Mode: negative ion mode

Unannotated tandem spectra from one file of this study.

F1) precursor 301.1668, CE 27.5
- strong (20-100%): 217.072 285.135 301.167
- weak (0-20%): 134.993 136.973 161.063 203.056 218.073 286.137

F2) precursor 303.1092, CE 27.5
- strong (20-100%): 59.013 122.060 124.076 136.076 155.107 168.066 171.102 199.097 217.108 259.120
- weak (0-20%): 71.013 95.973 97.029 108.045 135.045 137.096 142.998 156.111 180.067 243.114 259.062 259.143

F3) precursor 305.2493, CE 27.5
- strong (20-100%): 305.249
- weak (0-20%): 140.047 152.008 193.083 303.233

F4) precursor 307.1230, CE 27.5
- strong (20-100%): 74.990 136.991
- weak (0-20%): 59.013 60.974 73.982 119.086 157.105 289.182 307.122

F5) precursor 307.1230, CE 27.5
- strong (20-100%): 223.028 291.092
- weak (0-20%): 74.990 91.021 93.000 149.009 159.084 161.063 209.013 224.029 289.182 292.093 307.124

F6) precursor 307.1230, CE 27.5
- strong (20-100%): 223.028 291.091
- weak (0-20%): 59.013 74.990 91.021 93.000 149.009 159.084 209.012 224.029 289.076 289.182 292.093 307.124

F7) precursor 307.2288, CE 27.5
- strong (20-100%): 307.228
- weak (0-20%): 59.013 161.044 248.750 289.182

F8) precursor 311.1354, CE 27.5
- strong (20-100%): 59.013 251.114
- weak (0-20%): 69.953 71.013 73.028 85.028 101.023 113.023 149.024 149.045 161.045 163.039 193.050

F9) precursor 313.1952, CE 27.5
- strong (20-100%): 59.013 62.053 74.024 89.023 145.029 185.005 208.770 253.092 281.903

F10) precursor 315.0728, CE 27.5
- strong (20-100%): 108.021 109.029 152.011 153.019 315.073
- weak (0-20%): 69.997 71.013 85.028 123.044 135.044 153.055

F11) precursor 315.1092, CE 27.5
- strong (20-100%): 123.044 153.055
- weak (0-20%): 124.048 154.058 315.109

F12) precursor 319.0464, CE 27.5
- strong (20-100%): 97.029 139.039 153.019 183.029
- weak (0-20%): 71.049 95.049 109.029 115.039 137.024 165.019 184.032

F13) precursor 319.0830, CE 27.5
- strong (20-100%): 93.034 119.049 137.024 145.029 155.034 163.040 319.083
- weak (0-20%): 59.013 71.013 73.028 81.033 83.049 85.028 89.023 101.023 111.044 113.023 117.034 120.053 161.045 164.044 173.046

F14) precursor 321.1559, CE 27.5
- strong (20-100%): 59.013 159.102 321.156
- weak (0-20%): 71.013 72.992 73.028 83.013 85.028 87.008 89.023 95.013 101.023 113.024 113.096 119.034 141.091 143.107 155.107 160.106 201.113

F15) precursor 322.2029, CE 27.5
- strong (20-100%): 130.087 322.203
- weak (0-20%): 59.013 128.107 131.090

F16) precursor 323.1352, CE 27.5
- strong (20-100%): 59.013 71.013 89.023 101.023 113.024 119.034 323.135
- weak (0-20%): 58.005 69.966 72.992 83.013 85.028 87.008 95.013 143.035 161.045 179.056

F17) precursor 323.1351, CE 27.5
- strong (20-100%): 59.013 71.013 89.023 101.023 119.034 323.135
- weak (0-20%): 58.005 72.992 78.958 85.028 95.013 113.024 131.034 143.035 161.045 179.055

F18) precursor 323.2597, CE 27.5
- strong (20-100%): 59.013 323.259
- weak (0-20%): 71.012 85.028 89.023 96.959 101.023 113.023 113.096 115.039 137.097 161.045 171.100 204.233 209.118 214.856 223.171 224.174 263.114 305.177 305.215 305.249 306.250

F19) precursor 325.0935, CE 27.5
- strong (20-100%): 119.049 163.039 179.056
- weak (0-20%): 59.013 75.008 87.008 109.029 120.053 143.035 161.045 164.043 289.072

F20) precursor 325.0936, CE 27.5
- strong (20-100%): 75.008 163.039 179.056
- weak (0-20%): 59.013 70.913 72.992 73.028 81.033 87.008 99.008 119.049 131.035 134.037 143.034 149.045 161.045 180.059 193.050

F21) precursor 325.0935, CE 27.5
- strong (20-100%): 75.008 119.049 163.039 179.056
- weak (0-20%): 59.013 71.013 71.049 72.992 73.028 81.033 87.008 99.008 99.044 143.034 161.045 164.043 180.059 325.094

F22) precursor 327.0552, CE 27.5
- strong (20-100%): 63.961 78.985 119.049 163.007 163.039
- weak (0-20%): 59.013 93.000 93.034 119.016 135.029 145.029 164.043 181.017 327.054

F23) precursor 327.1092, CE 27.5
- strong (20-100%): 59.013 71.013 147.045 327.109
- weak (0-20%): 58.005 72.992 75.007 85.028 87.008 89.023 101.023 109.029 113.023 119.034 119.049 133.029 135.029 137.024 138.031 148.048 150.031 163.003 165.019 165.041 165.055 190.998 192.006 209.046

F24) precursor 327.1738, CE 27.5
- strong (20-100%): 59.013 71.013 89.024 101.873 270.210 291.197

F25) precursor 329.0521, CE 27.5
- strong (20-100%): 75.008 121.029 135.029 137.024 139.039 149.024 167.034 193.014 211.025
- weak (0-20%): 59.013 71.013 72.992 89.023 93.034 95.013 95.049 100.987 105.034 109.029 123.008 123.044 124.016 125.024 138.031 151.039 165.019 211.043 329.052

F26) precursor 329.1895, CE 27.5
- strong (20-100%): 59.013 78.958 152.995 279.234
- weak (0-20%): 71.013 89.024 96.969 101.024 162.001 163.976 199.019 227.033 245.043 269.103 277.218 278.225 293.214

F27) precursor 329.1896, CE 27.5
- strong (20-100%): 59.013 78.958 152.995 279.234
- weak (0-20%): 70.008 70.013 71.012 96.969 162.001 171.006 199.019 245.045 276.185 277.218 293.213

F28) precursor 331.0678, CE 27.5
- strong (20-100%): 59.013 72.992 75.007 123.044 135.029 151.040
- weak (0-20%): 71.012 81.033 87.008 89.023 93.034 95.049 105.034 107.049 108.021 109.028 115.003 119.049 121.029 133.029 149.023 151.004 151.051 163.039 169.013 179.034 193.027 195.029

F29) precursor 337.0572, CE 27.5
- strong (20-100%): 59.013 85.028 109.029 119.049 125.024 137.024 153.019 161.024 163.040 173.044 337.055
- weak (0-20%): 57.033 99.008 111.008 129.018 135.045 139.003 141.018 145.029 147.029 149.060 154.998 165.019 167.034 177.018 191.019 233.045 319.046

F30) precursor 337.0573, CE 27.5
- strong (20-100%): 85.028 145.029 147.029
- weak (0-20%): 57.033 59.013 71.013 72.992 75.007 84.020 117.034 119.049 129.018 135.029 163.039 173.045 191.019 191.055 293.067

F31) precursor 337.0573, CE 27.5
- strong (20-100%): 85.028 119.049 129.019 145.029 147.029 173.009
- weak (0-20%): 55.018 57.033 59.013 71.013 83.013 84.020 111.008 117.034 154.998 163.040 175.060 203.072 231.067 319.046 337.057

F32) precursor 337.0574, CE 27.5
- strong (20-100%): 85.028 145.029 191.019
- weak (0-20%): 57.033 59.013 71.013 83.013 84.021 86.032 117.033 119.050 129.019 147.029 163.040 173.045 192.023

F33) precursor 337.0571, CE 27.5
- strong (20-100%): 85.028 191.019
- weak (0-20%): 55.018 57.033 59.013 71.013 83.013 84.020 99.008 111.008 117.034 119.049 129.019 145.029 147.029 163.039 173.008 173.046 191.055 231.067

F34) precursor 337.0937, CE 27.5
- strong (20-100%): 85.028 93.034 173.045 191.019
- weak (0-20%): 57.033 59.013 67.018 71.013 111.008 111.044 117.034 119.049 129.018 137.024 145.029 147.029 155.034 163.040 174.048 191.055 337.094

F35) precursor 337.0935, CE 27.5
- strong (20-100%): 119.049 163.039 191.056
- weak (0-20%): 59.013 85.028 93.034 111.044 120.053 155.034 164.043 173.044 337.093

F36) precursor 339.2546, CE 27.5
- strong (20-100%): 59.013 297.244
- weak (0-20%): 163.113 279.233 298.248 339.255

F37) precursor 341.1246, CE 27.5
- strong (20-100%): 164.047 179.071
- weak (0-20%): 59.013 71.013 89.023 109.029 123.044 151.039 163.040 165.051 177.019 179.039 180.074 189.019 190.026 191.035 216.006 217.014 219.030 231.030

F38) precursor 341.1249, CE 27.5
- strong (20-100%): 57.033 121.029 179.071
- weak (0-20%): 59.013 71.013 89.023 101.023 109.029 134.036 135.045 165.040 179.038 180.075 193.050 341.121

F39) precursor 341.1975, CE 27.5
- strong (20-100%): 59.013 71.013 89.023 101.023 109.065 113.024 119.034 179.056 207.102
- weak (0-20%): 57.034 72.992 85.028 95.013 97.028 97.065 110.037 125.096 131.034 135.081 142.026 143.034 161.045 163.112 171.102 181.123 199.097 225.113 281.124

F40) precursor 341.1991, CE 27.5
- strong (20-100%): 84.021 97.065 171.102 193.123 225.150
- weak (0-20%): 59.013 69.033 83.049 95.049 97.028 99.044 119.086 125.096 127.113 135.081 137.096 151.112 165.127 172.105 175.114 183.138 194.127 211.133 225.128 226.153 243.161 253.145 291.197

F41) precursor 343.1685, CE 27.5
- strong (20-100%): 59.013 61.987 70.952 71.013 121.029 307.194
- weak (0-20%): 64.077 70.955 89.024 209.118

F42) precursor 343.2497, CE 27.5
- strong (20-100%): 289.182 343.250
- weak (0-20%): 59.013 69.033 71.049 83.049 97.065 99.081 109.065 111.044 121.101 125.097 137.096 139.112 165.128 171.102 172.105 175.112 193.123 194.126 211.134 225.150 226.153 243.161 290.185 293.212 307.192 311.224

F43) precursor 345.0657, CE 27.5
- strong (20-100%): 119.049 199.007 215.002 345.066
- weak (0-20%): 79.956 120.053 135.044 160.040 163.040 189.043 242.997

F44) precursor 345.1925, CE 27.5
- strong (20-100%): 59.013
- weak (0-20%): 211.134

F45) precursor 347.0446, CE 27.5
- strong (20-100%): 134.037 178.027 193.050
- weak (0-20%): 69.033 96.959 133.029 135.045 137.024 139.039 149.060 161.024 179.034 194.053 215.071 259.062 347.045

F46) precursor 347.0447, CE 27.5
- strong (20-100%): 134.037 178.027 193.050
- weak (0-20%): 59.013 69.033 72.992 96.959 133.029 135.029 135.045 137.024 139.039 149.060 179.033 194.054 347.045

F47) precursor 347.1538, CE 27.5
- strong (20-100%): 259.138 347.154
- weak (0-20%): 59.013 73.982 87.008 87.026 96.959 103.021 105.037 111.081 120.996 139.076 141.091 153.091 155.107 173.060 197.100 215.111 241.127 260.142

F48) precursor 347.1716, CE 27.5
- strong (20-100%): 59.013 71.013 347.172
- weak (0-20%): 58.005 72.992 73.028 83.013 85.028 89.023 95.013 101.023 113.023 119.034 135.983 139.112 167.107 185.118 242.118

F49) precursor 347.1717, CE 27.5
- strong (20-100%): 59.013 71.013 89.023 101.023 113.024 119.034
- weak (0-20%): 58.005 72.992 73.028 83.013 85.028 87.008 95.013 131.034 143.034 149.045 161.045 167.107 179.056 347.172

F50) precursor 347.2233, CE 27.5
- strong (20-100%): 347.223
- weak (0-20%): 57.033 59.013 71.013 81.033 83.049 85.028 95.049 101.060 108.021 109.029 111.044 113.060 121.029 123.044 127.039 139.040 140.047 172.037 189.164 193.160 207.175 217.160 219.175 271.171 311.226

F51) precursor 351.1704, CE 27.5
- strong (20-100%): 293.213 351.171
- weak (0-20%): 59.013 95.049 96.959 195.138 205.240 223.053 223.134 278.114 294.215 314.077
